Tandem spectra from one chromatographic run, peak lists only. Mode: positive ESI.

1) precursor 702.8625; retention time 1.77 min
* [90.977]=8
* [158.964]=17
* [226.951]=100
* [242.925]=2
* [294.939]=4
* [337.201]=1
* [337.236]=1
* [362.926]=17
* [430.915]=4

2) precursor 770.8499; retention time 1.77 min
* [90.977]=8
* [158.964]=15
* [226.951]=100
* [242.925]=3
* [294.938]=6
* [362.926]=26
* [430.912]=11
* [454.657]=1
* [747.068]=2

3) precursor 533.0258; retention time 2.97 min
* [155.002]=4
* [259.002]=14
* [288.041]=100
* [320.030]=77

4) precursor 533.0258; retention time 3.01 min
* [83.918]=3
* [198.081]=6
* [259.002]=20
* [272.740]=4
* [288.041]=100
* [314.319]=3
* [320.030]=75
* [337.173]=14
* [337.240]=4
* [427.453]=5

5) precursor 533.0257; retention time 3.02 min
* [50.044]=4
* [53.899]=4
* [65.038]=5
* [68.937]=4
* [80.032]=4
* [82.869]=5
* [259.001]=18
* [288.041]=100
* [320.030]=79
* [337.172]=11
* [427.448]=7

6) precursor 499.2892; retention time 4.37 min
* [85.029]=36
* [97.029]=15
* [97.065]=28
* [121.102]=26
* [127.039]=17
* [145.050]=20
* [161.095]=17
* [161.132]=15
* [227.145]=15
* [231.174]=15
* [241.194]=33
* [259.205]=33
* [271.206]=32
* [277.217]=25
* [283.205]=60
* [289.215]=33
* [301.214]=100
* [319.227]=81
* [337.237]=35
* [346.197]=15
* [439.269]=18
* [481.279]=26

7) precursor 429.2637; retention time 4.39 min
* [85.029]=11
* [95.086]=12
* [107.086]=10
* [109.101]=10
* [121.101]=9
* [157.101]=8
* [159.116]=11
* [161.133]=12
* [169.101]=13
* [185.132]=16
* [187.148]=16
* [197.132]=9
* [211.148]=23
* [225.164]=15
* [265.195]=9
* [267.210]=99
* [277.195]=9
* [291.210]=10
* [309.220]=9
* [393.239]=8
* [411.252]=22
* [429.260]=100

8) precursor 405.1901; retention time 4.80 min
* [95.050]=9
* [137.060]=35
* [149.059]=16
* [151.075]=100
* [157.064]=7
* [161.059]=8
* [163.075]=25
* [189.091]=51
* [207.101]=9
* [227.106]=14
* [253.122]=10
* [255.101]=28
* [281.115]=9
* [285.112]=26
* [287.127]=42
* [313.144]=26
* [316.130]=12
* [330.146]=43
* [331.152]=13
* [333.240]=7
* [337.104]=7
* [405.186]=87

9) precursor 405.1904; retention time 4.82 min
* [109.065]=6
* [119.049]=6
* [121.101]=8
* [137.060]=29
* [149.060]=7
* [151.075]=79
* [163.076]=14
* [175.075]=7
* [189.091]=37
* [207.101]=8
* [227.107]=11
* [253.085]=7
* [253.121]=7
* [255.102]=20
* [281.116]=7
* [285.111]=18
* [287.127]=44
* [313.143]=23
* [330.146]=35
* [331.153]=12
* [333.241]=9
* [405.187]=100

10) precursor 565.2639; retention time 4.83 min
* [60.993]=3
* [114.052]=2
* [129.055]=3
* [132.875]=3
* [135.046]=3
* [209.827]=3
* [271.060]=14
* [299.812]=3
* [364.166]=3
* [378.147]=5
* [392.108]=3
* [408.156]=12
* [426.166]=5
* [437.245]=3
* [517.244]=36
* [547.254]=100
* [565.259]=69

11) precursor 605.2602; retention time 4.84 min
* [137.024]=1
* [396.191]=1
* [442.196]=100
* [468.176]=10
* [605.257]=15

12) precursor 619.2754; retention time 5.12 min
* [151.966]=1
* [223.042]=1
* [285.121]=3
* [406.175]=3
* [407.181]=1
* [408.191]=17
* [436.183]=1
* [452.180]=93
* [482.191]=100
* [589.266]=18
* [619.271]=74

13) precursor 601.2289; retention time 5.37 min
* [161.928]=4
* [162.055]=22
* [440.181]=100

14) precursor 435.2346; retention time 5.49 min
* [81.062]=37
* [82.872]=48
* [83.931]=37
* [93.070]=38
* [95.086]=57
* [99.044]=67
* [109.065]=46
* [125.096]=100
* [127.076]=58
* [133.101]=35
* [135.080]=41
* [137.096]=50
* [149.096]=45
* [175.112]=44
* [251.124]=60
* [312.815]=44
* [335.183]=81
* [337.228]=57
* [337.260]=39
* [417.262]=80

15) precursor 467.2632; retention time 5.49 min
* [73.989]=5
* [81.070]=11
* [85.029]=8
* [91.046]=5
* [95.086]=6
* [97.029]=6
* [109.065]=9
* [109.101]=7
* [119.855]=5
* [121.101]=7
* [145.049]=7
* [145.100]=8
* [167.107]=7
* [173.133]=9
* [175.110]=6
* [233.150]=8
* [240.189]=7
* [287.200]=15
* [305.247]=6
* [415.158]=6
* [449.248]=8
* [467.259]=100

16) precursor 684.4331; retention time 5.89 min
* [51.971]=2
* [337.290]=7
* [337.325]=6
* [403.361]=4
* [468.969]=3
* [504.367]=22
* [522.378]=100
* [638.500]=4
* [684.429]=12

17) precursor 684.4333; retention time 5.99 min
* [56.062]=2
* [115.850]=3
* [141.981]=3
* [230.238]=4
* [253.918]=4
* [291.265]=4
* [337.323]=6
* [337.356]=7
* [427.779]=4
* [470.422]=4
* [486.356]=7
* [504.367]=18
* [522.379]=100
* [684.430]=12

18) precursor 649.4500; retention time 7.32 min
* [71.082]=4
* [93.992]=4
* [177.088]=100
* [193.120]=25
* [207.099]=61
* [223.130]=92
* [253.141]=57
* [269.171]=8
* [283.149]=5
* [305.984]=5

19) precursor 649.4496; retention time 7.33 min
* [163.118]=6
* [177.088]=100
* [184.887]=6
* [193.119]=50
* [207.098]=58
* [223.130]=93
* [253.141]=46
* [255.208]=6
* [269.171]=7
* [369.224]=8
* [405.927]=6

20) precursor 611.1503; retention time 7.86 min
* [73.047]=3
* [91.058]=5
* [135.034]=1
* [135.044]=6
* [167.055]=2
* [239.095]=5
* [240.095]=4
* [285.010]=3
* [286.010]=2
* [299.061]=4
* [300.062]=5
* [303.020]=1
* [355.068]=11
* [356.069]=14
* [374.081]=1
* [415.041]=1
* [416.036]=1
* [419.995]=1
* [435.105]=3
* [479.095]=5
* [596.128]=4
* [611.154]=100

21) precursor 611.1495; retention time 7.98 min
* [73.048]=3
* [91.058]=12
* [167.055]=6
* [168.056]=2
* [221.084]=2
* [239.095]=10
* [240.095]=5
* [285.009]=6
* [286.009]=4
* [299.061]=7
* [300.062]=9
* [344.976]=2
* [355.069]=22
* [356.070]=30
* [373.080]=2
* [374.080]=2
* [415.035]=2
* [416.037]=2
* [418.996]=2
* [419.995]=3
* [596.130]=5
* [611.154]=100

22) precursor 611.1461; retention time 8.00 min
* [91.058]=3
* [167.055]=3
* [221.084]=1
* [222.086]=1
* [239.094]=6
* [240.095]=5
* [285.009]=4
* [286.010]=2
* [299.061]=6
* [300.062]=5
* [355.069]=20
* [356.070]=28
* [373.080]=2
* [374.077]=3
* [415.035]=1
* [416.037]=2
* [418.997]=2
* [419.995]=3
* [490.056]=1
* [565.112]=1
* [596.127]=2
* [611.154]=100

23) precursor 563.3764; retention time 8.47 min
* [55.070]=5
* [82.873]=9
* [177.088]=97
* [207.099]=100
* [223.129]=40
* [253.139]=63
* [283.151]=17
* [329.194]=7
* [337.365]=8
* [337.400]=18
* [347.727]=6
* [416.189]=7

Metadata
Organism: Wollemia nobilis
Instrument: Orbitrap Fusion
Sample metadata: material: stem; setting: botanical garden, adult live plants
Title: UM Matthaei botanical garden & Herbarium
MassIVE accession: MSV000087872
